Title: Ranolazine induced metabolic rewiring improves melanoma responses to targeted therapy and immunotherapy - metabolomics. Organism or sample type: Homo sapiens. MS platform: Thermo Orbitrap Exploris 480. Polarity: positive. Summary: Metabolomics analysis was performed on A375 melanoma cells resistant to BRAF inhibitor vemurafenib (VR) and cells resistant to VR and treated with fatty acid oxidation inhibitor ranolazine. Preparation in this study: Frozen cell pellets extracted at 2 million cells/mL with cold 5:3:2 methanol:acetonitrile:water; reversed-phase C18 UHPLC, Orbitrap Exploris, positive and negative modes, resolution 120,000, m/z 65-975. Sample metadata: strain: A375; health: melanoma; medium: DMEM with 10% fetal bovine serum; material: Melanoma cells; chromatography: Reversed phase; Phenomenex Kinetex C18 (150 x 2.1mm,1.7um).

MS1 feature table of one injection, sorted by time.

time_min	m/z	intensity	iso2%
2.41	105.520	4.6e4	-
2.41	706.496	4.5e4	-
2.42	355.284	7.0e5	-
2.42	149.023	5.9e5	-
2.42	373.295	4.8e5	-
2.42	489.340	3.0e5	-
2.42	680.480	1.8e5	-
2.42	205.086	1.3e5	-
2.42	208.069	1.1e5	-
2.42	72.044	1.0e5	-
2.42	71.060	7.8e4	-
2.42	258.243	7.4e4	-
2.42	524.361	7.2e4	-
2.42	546.374	5.2e4	-
2.42	397.283	4.5e4	-
2.42	123.079	5.6e5	-
2.42	95.061	3.1e5	-
2.42	98.071	2.4e5	-
2.42	125.071	2.1e5	-
2.42	100.063	1.9e5	-
2.42	96.068	1.8e5	-
2.42	129.066	1.6e5	-
2.42	84.064	1.5e5	-
2.42	125.107	1.1e5	-
2.42	82.053	1.0e5	-
2.42	200.093	8.7e4	-
2.42	269.247	7.0e4	-
2.42	142.098	6.5e4	-
2.42	129.122	6.2e4	-
2.42	84.044	5.6e4	-
2.42	134.071	4.7e4	-
2.43	445.314	4.0e5	-
2.43	396.332	9.3e5	-
2.43	401.287	5.1e5	-
2.43	122.071	3.2e5	-
2.43	107.061	1.4e5	-
2.43	502.348	1.0e5	-
2.43	121.064	9.5e4	-
2.43	379.305	8.6e4	-
2.43	108.068	7.7e4	-
2.43	165.077	5.6e4	-
2.43	189.113	5.3e4	-
2.43	352.306	7.4e5	-
2.43	390.322	7.3e5	-
2.43	357.261	4.2e5	-
2.43	335.279	3.0e5	-
2.43	356.288	1.6e5	-
2.43	234.624	1.4e5	-
2.43	411.251	9.1e4	-
2.43	112.520	8.3e4	-
2.43	482.813	5.6e4	-
2.44	308.280	3.3e5	-
2.44	313.235	2.9e5	-
2.44	291.253	2.7e5	-
2.44	480.335	1.1e5	-
2.44	401.346	8.4e4	-
2.44	458.322	6.6e4	-
2.44	770.606	4.5e4	-
2.46	400.342	3.8e5	-
2.46	700.572	2.0e5	-
2.46	556.304	1.1e5	-
2.46	810.559	9.4e4	-
2.46	558.288	9.3e4	-
2.46	717.527	8.8e4	-
2.46	765.527	7.8e4	-
2.46	854.585	7.0e4	-
2.46	371.183	5.1e4	-
2.46	155.993	4.4e4	-
2.47	186.981	1.9e5	-
2.47	767.542	1.9e5	-
2.47	90.008	1.6e5	-
2.47	516.296	1.0e5	-
2.47	578.312	4.4e4	-
2.47	427.267	8.1e4	-
2.47	722.554	7.8e4	-
2.47	722.505	1.8e5	-
2.48	678.479	1.7e5	-
2.49	315.174	1.1e5	-
2.49	634.453	2.0e5	-
2.49	440.385	4.5e4	-
2.50	498.400	5.1e4	-
2.50	590.426	2.3e5	-
2.50	670.206	4.9e4	-
2.51	140.082	9.0e5	-
2.51	90.008	1.7e5	-
2.51	100.039	1.2e5	-
2.51	595.382	6.7e4	-
2.51	742.496	6.0e4	-
2.51	551.356	5.8e4	-
2.51	546.400	2.0e5	-
2.52	637.494	2.4e5	-
2.52	502.374	1.7e5	-
2.52	659.476	1.3e5	-
2.52	458.348	1.5e5	-
2.52	463.303	9.9e4	-
2.52	507.329	7.1e4	-
2.52	123.079	5.1e5	-
2.52	414.321	1.5e5	-
2.52	502.317	1.1e5	-
2.52	564.332	8.1e4	-
2.52	426.358	7.5e4	-
2.52	507.272	7.0e4	-
2.52	485.290	5.2e4	-
2.53	96.068	1.9e5	-
2.53	419.277	1.1e5	-
2.53	148.087	1.0e5	-
2.53	162.090	4.9e4	-
2.53	370.295	7.7e4	-
2.53	375.251	7.3e4	-
2.53	214.217	4.6e4	-
2.54	454.374	6.4e4	-
2.54	154.990	8.1e5	-
2.54	112.018	5.5e5	-
2.54	103.087	6.6e4	-
2.54	129.122	5.7e4	-
2.55	410.348	1.3e5	-
2.55	415.303	8.0e4	-
2.55	140.118	2.0e5	-
2.55	366.321	1.6e5	-
2.55	371.277	1.1e5	-
2.55	183.988	7.5e4	-
2.55	193.145	5.7e4	-
2.55	130.134	5.5e4	-
2.55	349.295	5.2e4	-
2.55	127.123	5.2e4	-
2.55	443.240	4.9e4	-
2.56	327.251	1.5e5	-
2.56	305.269	7.8e4	-
2.56	463.131	4.7e4	-
2.56	322.295	1.1e5	-
2.56	425.215	8.5e5	3
2.56	136.087	2.1e5	-
2.56	125.090	1.9e5	-
2.56	151.098	1.9e5	-
2.56	211.206	1.5e5	-
2.56	181.145	9.4e4	-
2.56	571.886	7.1e4	-
2.56	199.603	6.5e4	-
2.56	219.119	6.2e4	-
2.56	152.082	5.9e4	-
2.56	108.056	5.0e4	-
2.56	242.627	5.0e4	-
2.56	176.093	4.5e4	-
2.56	171.160	4.4e4	-
2.57	330.213	6.4e5	-
2.57	188.000	4.6e5	-
2.57	240.630	4.1e5	-
2.57	685.436	4.0e5	12
2.57	303.253	2.5e5	-
2.57	381.131	2.1e5	-
2.57	285.242	2.0e5	-
2.57	167.129	1.9e5	-
2.57	558.879	1.8e5	-
2.57	221.116	1.5e5	-
2.57	350.726	1.5e5	-
2.57	140.068	1.3e5	-
2.57	241.630	1.2e5	-
2.57	179.129	1.1e5	-
2.57	710.002	9.4e4	-
2.57	507.272	8.1e4	-
2.57	166.134	7.1e4	-
2.57	802.536	5.1e4	-
2.57	748.580	5.0e4	-
2.57	222.114	4.6e4	-
2.57	195.160	4.3e4	-
2.57	766.572	5.3e4	-
2.58	764.523	1.4e5	-
2.58	140.082	9.5e5	-
2.58	101.035	2.0e5	-
2.58	84.064	1.2e5	-
2.58	96.056	1.2e5	-
2.59	99.014	6.1e4	-
2.59	226.012	4.4e4	-
2.60	378.321	3.3e5	-
2.60	131.082	1.5e5	-
2.61	423.308	1.1e5	-
2.61	332.331	1.1e5	-
2.61	600.468	1.0e5	-
2.61	556.442	3.3e5	-
2.61	561.397	1.0e5	-
2.61	112.520	4.4e4	-
2.62	123.079	5.1e5	-
2.62	517.371	2.1e5	-
2.62	139.123	5.8e4	-
2.62	81.055	4.8e4	-
2.62	512.416	7.1e5	-
2.62	90.008	1.1e5	-
2.62	202.135	6.9e4	-
2.62	470.396	5.8e4	-
2.62	412.242	5.5e4	-
2.64	473.345	4.7e5	-
2.64	407.279	6.8e4	-
2.64	788.521	4.6e4	-
2.65	385.293	6.1e5	-
2.65	363.311	2.2e5	-
2.65	407.337	7.3e4	-
2.65	791.542	7.3e4	-
2.65	380.337	9.9e5	-
2.65	217.105	1.3e5	-
2.65	227.408	1.1e5	-
